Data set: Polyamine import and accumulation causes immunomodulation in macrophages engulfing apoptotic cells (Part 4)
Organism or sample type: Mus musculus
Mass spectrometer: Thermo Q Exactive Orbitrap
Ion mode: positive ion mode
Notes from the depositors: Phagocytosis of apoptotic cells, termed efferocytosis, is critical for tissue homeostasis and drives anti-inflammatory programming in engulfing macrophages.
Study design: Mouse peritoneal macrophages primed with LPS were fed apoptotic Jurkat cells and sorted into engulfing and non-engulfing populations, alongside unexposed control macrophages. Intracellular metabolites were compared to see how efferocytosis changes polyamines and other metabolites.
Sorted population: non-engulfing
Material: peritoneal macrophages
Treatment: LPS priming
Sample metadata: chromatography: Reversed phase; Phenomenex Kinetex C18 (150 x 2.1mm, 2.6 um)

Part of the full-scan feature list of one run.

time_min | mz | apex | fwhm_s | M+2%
3.80 | 322.882 | 5.8e5 | 2 | -
3.80 | 207.501 | 4.6e5 | 5 | -
3.80 | 185.626 | 3.7e5 | 2 | -
3.81 | 196.993 | 1.3e6 | 4 | -
3.81 | 103.032 | 1.3e6 | 3 | -
3.81 | 313.928 | 1.1e6 | 3 | -
3.81 | 91.028 | 8.5e5 | 2 | -
3.81 | 70.013 | 7.3e5 | 3 | -
3.81 | 73.532 | 6.7e5 | 2 | -
3.81 | 191.014 | 5.7e5 | 3 | -
3.81 | 221.993 | 5.1e5 | 8 | -
3.81 | 175.500 | 4.5e5 | 3 | -
3.81 | 181.503 | 3.7e5 | 3 | -
3.81 | 115.016 | 1.4e6 | 3 | -
3.81 | 234.459 | 1.3e6 | 2 | -
3.81 | 137.000 | 1.2e6 | 2 | -
3.81 | 320.885 | 1.1e6 | 2 | -
3.81 | 326.919 | 1.1e6 | 2 | -
3.81 | 128.951 | 9.8e5 | 3 | -
3.81 | 116.015 | 9.2e5 | 3 | -
3.81 | 154.983 | 8.7e5 | 1 | -
3.81 | 211.987 | 8.4e5 | 3 | -
3.81 | 310.161 | 8.1e5 | 1 | -
3.81 | 242.021 | 6.7e5 | 3 | -
3.81 | 159.969 | 6.7e5 | 3 | -
3.81 | 119.523 | 6.4e5 | 2 | -
3.81 | 399.763 | 6.1e5 | 2 | -
3.81 | 99.011 | 5.9e5 | 3 | -
3.81 | 171.993 | 5.9e5 | 3 | -
3.81 | 154.485 | 5.8e5 | 3 | -
3.81 | 192.976 | 5.8e5 | 4 | -
3.81 | 67.996 | 5.4e5 | 2 | -
3.81 | 524.370 | 5.1e5 | 5 | -
3.81 | 107.026 | 5.1e5 | 3 | -
3.81 | 104.532 | 4.9e5 | 3 | -
3.81 | 341.923 | 4.5e5 | 3 | -
3.81 | 174.494 | 4.3e5 | 2 | -
3.81 | 131.032 | 4.3e5 | 3 | -
3.81 | 173.959 | 4.2e5 | 3 | -
3.81 | 89.011 | 3.9e5 | 3 | -
